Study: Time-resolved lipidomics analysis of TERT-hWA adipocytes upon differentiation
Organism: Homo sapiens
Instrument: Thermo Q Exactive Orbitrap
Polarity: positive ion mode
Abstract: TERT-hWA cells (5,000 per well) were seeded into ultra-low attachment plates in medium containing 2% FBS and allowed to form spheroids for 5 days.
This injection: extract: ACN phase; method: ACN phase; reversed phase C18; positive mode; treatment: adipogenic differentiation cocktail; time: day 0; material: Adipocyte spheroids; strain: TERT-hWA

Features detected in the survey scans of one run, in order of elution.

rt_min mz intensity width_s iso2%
4.61 1008.741 1.3e5 11 -
4.61 390.249 3.1e4 53 -
4.61 550.388 2.9e4 13 -
4.61 336.238 2.6e4 35 -
4.65 425.305 9.3e4 11 -
4.65 385.235 8.6e4 93 -
4.65 492.885 5.3e4 227 -
4.65 766.778 3.3e4 80 -
4.65 499.905 3.1e4 21 -
4.65 285.064 2.8e4 29 -
4.65 369.298 2.7e4 11 -
4.65 554.785 2.6e4 59 -
4.65 427.847 2.4e4 16 -
4.69 392.374 1.6e5 45 -
4.69 347.316 8.1e4 13 -
4.69 546.355 5.5e4 13 -
4.69 486.358 4.7e4 40 -
4.69 268.155 2.8e4 43 -
4.69 295.152 2.5e4 24 -
4.74 480.389 3.4e4 26 -
4.74 388.255 3.1e4 34 -
4.74 271.227 2.6e4 19 -
4.74 283.226 2.2e4 19 -
4.78 363.253 1.2e5 117 -
4.78 386.326 1.1e5 11 -
4.78 294.192 2.7e4 37 -
4.83 303.290 1.6e5 19 -
4.83 389.209 1.5e5 11 -
4.83 348.347 1.5e5 45 -
4.83 325.271 7.1e4 34 -
4.83 453.861 3.5e4 16 -
4.83 332.916 2.6e4 13 -
4.87 563.069 1.6e5 11 -
4.87 429.406 1.4e5 99 -
4.87 390.196 1.3e5 11 -
4.87 563.738 6.7e4 13 -
4.87 251.200 3.6e4 163 -
4.87 307.857 3.4e4 246 -
4.87 329.157 2.9e4 32 -
4.92 813.574 1.5e5 8 -
4.92 488.374 4.4e4 72 -
4.92 314.305 3.4e4 88 -
4.96 791.560 1.5e5 11 -
4.96 572.847 1.1e5 350 -
4.96 251.127 3.1e4 53 -
4.96 560.872 3.0e4 59 -
5.00 450.379 3.4e4 77 -
5.00 413.289 3.0e4 26 -
5.05 384.347 1.6e5 101 -
5.05 504.368 1.3e5 8 -
5.05 484.801 5.1e4 430 -
5.05 486.797 3.3e4 37 -
5.09 295.227 3.2e4 32 -
5.09 276.181 3.0e4 29 -
5.14 358.854 1.4e5 491 -
5.14 927.503 6.2e4 34 -
5.14 292.864 6.0e4 511 -
5.14 323.190 3.0e4 24 -
5.14 326.254 2.7e4 24 -
5.14 740.765 2.5e4 26 -
5.18 340.394 1.1e5 24 -
5.18 399.178 2.8e4 21 -
5.22 377.269 6.7e4 101 -
5.22 374.327 5.5e4 115 -
5.22 392.266 3.6e4 75 -
5.22 906.574 3.6e4 29 -
5.22 265.180 2.9e4 21 -
5.27 362.363 7.9e4 137 -
5.27 444.323 6.0e4 75 -
5.27 678.471 4.9e4 18 -
5.31 317.305 1.1e5 99 -
5.31 406.352 5.3e4 101 -
5.31 339.288 3.6e4 45 -
5.31 911.529 3.6e4 26 -
5.31 399.266 3.5e4 50 -
5.31 385.873 3.3e4 147 -
5.31 320.243 3.1e4 34 -
5.31 284.222 2.7e4 18 -
5.36 494.830 1.1e5 462 -
5.36 362.327 5.1e4 96 -
5.36 416.276 4.0e4 51 -
5.36 276.217 3.3e4 82 -
5.36 283.226 3.2e4 42 -
5.40 496.827 3.8e4 272 -
5.49 524.452 1.6e5 13 -
5.49 300.181 3.6e4 200 -
5.49 464.394 3.6e4 16 -
5.49 322.295 3.1e4 94 -
5.53 328.321 1.6e5 19 -
5.53 470.812 3.7e4 123 -
5.53 310.913 3.4e4 53 -
5.53 295.152 2.8e4 29 -
5.58 413.238 7.1e4 70 -
5.58 416.813 5.5e4 449 -
5.58 819.517 4.8e4 27 -
5.58 536.803 4.3e4 240 -
5.58 379.282 4.3e4 88 -
5.58 302.233 3.4e4 150 -
5.58 688.763 3.3e4 51 -
5.58 262.253 3.3e4 281 -
